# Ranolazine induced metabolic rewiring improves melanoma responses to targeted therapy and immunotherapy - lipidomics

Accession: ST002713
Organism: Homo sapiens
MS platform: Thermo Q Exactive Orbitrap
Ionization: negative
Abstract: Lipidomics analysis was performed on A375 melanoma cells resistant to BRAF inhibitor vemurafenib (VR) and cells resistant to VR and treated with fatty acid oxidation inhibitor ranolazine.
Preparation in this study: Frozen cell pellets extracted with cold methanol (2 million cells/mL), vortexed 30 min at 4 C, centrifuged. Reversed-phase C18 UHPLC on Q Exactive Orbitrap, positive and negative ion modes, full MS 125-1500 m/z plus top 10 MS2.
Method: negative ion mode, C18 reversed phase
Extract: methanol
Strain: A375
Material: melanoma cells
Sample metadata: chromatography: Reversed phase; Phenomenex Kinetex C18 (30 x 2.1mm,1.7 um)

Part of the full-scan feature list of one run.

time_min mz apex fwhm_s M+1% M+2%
2.93 389.3093 1.8e6 19 23 -
2.93 1382.8169 3.9e5 4 68 30
2.93 821.5228 3.9e5 7 - -
2.93 834.5845 2.5e5 4 49 -
2.93 431.3380 2.0e5 4 25 -
2.94 859.5340 1.4e6 6 48 -
2.94 745.5035 2.0e5 7 - -
2.94 619.4349 1.7e5 3 39 -
2.94 1179.7377 5.9e5 4 65 29
2.94 746.4998 4.0e5 4 - -
2.94 958.5182 1.9e5 4 83 -
2.96 809.5184 8.5e5 4 - -
2.96 847.5346 6.2e5 4 52 -
2.96 808.5109 5.3e5 9 - -
2.96 784.5141 4.5e5 4 48 -
2.96 645.4505 3.2e5 4 46 -
2.97 871.5347 7.0e5 3 54 -
2.97 734.4990 3.4e5 4 40 -
2.97 772.5157 3.0e5 4 - -
2.97 773.5355 8.2e5 6 - -
2.97 897.5502 3.9e5 4 48 -
2.97 411.3481 2.6e5 12 34 -
2.99 835.5344 7.9e6 4 - -
2.99 134.8934 8.9e5 5 - -
2.99 136.8905 3.1e5 7 - -
2.99 822.5281 2.5e5 6 80 -
2.99 782.4963 2.1e5 4 58 -
2.99 760.5138 8.3e6 3 46 -
2.99 909.5504 2.1e6 4 59 -
2.99 311.2957 1.6e6 4 22 -
2.99 733.5508 9.3e5 3 45 10
2.99 763.5225 2.1e5 2 28 -
2.99 721.5039 2.0e5 4 59 -
3.00 861.5502 8.9e6 4 48 -
3.00 834.5294 4.9e6 4 - -
3.00 736.5140 2.1e6 4 47 11
3.00 847.4439 5.7e5 3 55 18
3.00 961.4752 1.8e5 3 64 -
3.01 885.5500 2.5e7 4 52 -
3.01 747.5189 4.2e6 4 46 13
3.01 985.4755 5.5e5 3 59 23
3.01 967.5535 3.0e5 3 52 -
3.01 337.3114 2.8e5 5 26 -
3.02 683.4167 6.5e6 4 46 12
3.02 786.5295 4.6e6 5 47 -
3.02 911.5655 2.7e6 4 52 -
3.02 810.5291 1.2e6 7 50 -
3.02 686.3913 5.2e5 4 43 9
3.02 669.4016 3.7e5 4 41 -
3.02 537.4891 2.3e5 9 36 -
3.03 759.5662 1.1e6 4 49 -
3.03 849.5500 9.9e5 4 51 -
3.03 873.5498 5.0e5 6 49 -
3.04 836.5413 5.8e6 7 53 -
3.04 762.5291 3.4e6 4 41 -
3.04 774.5302 1.9e6 4 44 -
3.04 647.4661 6.9e5 4 46 -
3.04 425.3638 3.6e5 6 24 -
3.04 899.5654 3.1e5 8 56 -
3.05 507.4783 4.9e5 12 36 -
3.05 1436.8644 1.8e5 3 84 -
3.06 887.5625 6.9e6 9 49 -
3.06 812.5451 1.7e6 5 48 -
3.06 564.3443 1.5e6 4 39 9
3.06 673.4816 7.4e5 4 41 10
3.06 747.5666 7.2e5 4 46 -
3.06 875.5657 5.8e5 7 52 -
3.06 1462.8803 2.7e5 3 69 -
3.06 800.5455 2.1e5 7 40 -
3.06 1233.7840 1.8e5 3 70 -
3.07 473.3850 1.5e6 22 32 6
3.07 750.5299 6.2e5 7 43 -
3.07 325.3112 3.8e5 8 24 -
3.07 1259.8001 2.0e5 4 78 -
3.08 863.5655 1.1e7 5 48 -
3.08 913.5811 1.6e6 8 53 -
3.08 699.4975 2.3e5 5 - -
3.08 963.4912 1.9e5 3 55 -
3.09 788.5451 2.1e7 5 47 -
3.09 223.0279 4.9e5 25 - -
3.09 239.0595 2.2e5 15 - -
3.09 851.5613 1.7e5 11 - -
3.11 889.5799 2.4e6 8 - -
3.11 838.5579 1.9e6 7 48 -
3.11 776.5470 1.5e6 8 42 -
3.11 775.5526 1.1e6 3 - -
3.11 901.5817 6.9e5 8 52 -
3.11 826.5607 2.2e5 9 - -
3.11 439.3794 2.0e5 10 33 -
3.12 761.5818 8.5e6 4 46 11
3.12 814.5608 1.9e6 5 50 -
3.12 1438.8794 5.6e5 4 77 43
3.12 687.5427 4.4e5 4 49 -
3.12 920.6321 2.0e5 4 72 -
3.12 748.9470 2.0e5 4 108 -
3.12 812.9708 1.8e5 5 - -
3.13 764.5452 9.7e6 3 47 13
3.13 802.5611 1.3e6 8 47 -
3.13 1464.8954 1.0e6 4 88 -
3.13 761.9547 5.3e5 5 86 -
3.13 877.5804 3.5e5 7 - -
3.13 731.9441 2.2e5 3 63 -
3.15 1261.8155 1.3e6 4 81 -
3.15 787.5976 9.8e5 4 48 -
3.15 1235.7999 7.6e5 4 74 36
3.15 915.5959 6.0e5 8 58 -
3.15 736.4900 4.5e5 3 36 -
3.15 767.5194 3.3e5 4 52 -
3.15 712.4931 2.0e5 9 40 -
3.15 487.4006 1.9e5 8 - -
3.15 790.5605 2.7e7 5 46 -
3.15 865.5753 2.0e6 9 - -
3.15 339.3268 1.1e6 4 25 -
3.15 365.3425 8.0e5 5 25 -
3.15 872.5651 3.1e5 5 - -
3.15 903.5944 2.2e5 8 53 -
3.15 829.5795 2.1e5 9 - -
3.15 1452.8950 1.9e5 5 75 -
3.16 793.5355 6.0e5 5 - -
3.16 764.6008 1.7e5 5 - -
3.18 134.8935 6.6e5 4 - -
3.18 579.5362 3.8e5 4 35 -
3.18 775.5985 2.8e5 4 - -
3.18 1249.8162 2.5e5 6 75 -
3.18 255.1970 2.5e5 125 - -
3.18 136.8905 2.3e5 5 - -
3.18 453.3952 2.2e5 9 - -
3.18 339.2905 2.1e5 31 - -
3.18 816.5766 1.9e7 5 48 -
3.18 840.5765 3.7e6 5 49 -
3.18 762.5079 2.8e6 5 45 -
3.18 688.4929 2.5e6 4 39 -
3.18 890.5900 2.2e6 5 81 -
3.18 761.5532 2.1e6 3 - -
3.18 533.4065 1.8e6 19 - -
3.18 778.5609 1.5e6 5 46 -
3.18 758.5794 1.2e6 5 46 11
3.18 549.5255 8.3e5 6 38 -
3.18 734.5354 6.0e5 3 48 -
3.18 819.5509 4.3e5 5 50 -
3.18 917.6114 4.2e5 5 47 -
3.18 698.5575 3.0e5 5 49 -
3.18 792.5327 2.6e5 3 - -
3.18 898.5807 2.5e5 4 - -
3.18 852.5748 2.2e5 7 60 -
3.20 866.5921 3.8e6 5 57 -
3.20 720.4981 3.4e6 5 49 -
3.20 1466.9101 1.4e6 5 81 39
3.20 501.4164 1.4e6 3 30 -
3.20 762.9622 7.4e5 5 75 -
3.20 353.3427 4.6e5 5 - -
3.20 828.5763 3.9e5 7 - -
3.20 571.4697 3.5e5 3 - -
3.20 568.4948 3.4e5 4 - -
3.20 748.5511 3.0e5 3 - -
3.20 878.5889 2.5e5 5 52 -
3.20 813.9778 2.2e5 5 - -
3.21 842.5917 7.2e6 5 51 -
3.21 804.5766 6.3e6 5 49 -
3.21 714.5085 5.7e6 5 45 -
3.21 738.5088 3.5e6 4 44 -
3.21 1263.8307 1.9e6 5 77 33
3.21 892.6064 1.5e6 10 - -
3.21 750.5651 6.1e5 4 48 -
3.21 774.5665 5.9e5 4 - -
3.21 732.9515 2.4e5 6 81 -
3.21 708.4980 2.3e5 4 - -
3.21 854.5907 2.2e5 8 59 -
3.23 792.5756 1.1e7 5 45 13
3.23 764.5217 6.6e6 7 49 -
3.23 740.5240 4.1e6 6 45 -
3.23 830.5923 3.7e6 7 51 -
3.23 789.6128 2.1e6 4 49 13
3.23 702.5086 9.2e5 5 37 -
3.23 850.5969 6.5e5 5 51 -
3.23 594.5105 4.7e5 5 40 -
3.23 824.5812 4.5e5 7 40 -
3.23 597.4861 3.2e5 4 - -
3.23 880.6073 1.8e5 6 - -
3.25 746.5136 1.3e7 5 48 -
3.25 728.5242 1.9e6 4 41 -
3.25 672.4978 1.2e6 5 - -
3.25 826.5974 7.8e5 7 38 -
3.25 752.5231 7.8e5 5 40 -
3.25 900.5955 5.5e5 7 - -
3.25 776.5208 4.2e5 3 - -
3.25 734.5117 3.4e5 6 - -
3.25 409.4051 2.5e5 10 - -
3.25 800.5823 2.1e5 5 - -
3.25 796.5466 2.1e5 7 - -
3.27 818.5920 6.2e7 7 50 14
3.27 722.5134 1.6e7 5 47 13
3.27 772.5291 2.3e6 5 61 -
3.27 698.5135 1.7e6 6 39 -
3.27 821.5664 8.9e5 13 57 -
3.27 893.6103 7.7e5 8 - -
3.27 852.6125 5.5e5 11 - -
3.27 1482.0912 4.6e5 4 - -
3.27 690.5075 3.6e5 5 46 -
3.27 856.6069 3.4e5 9 52 -
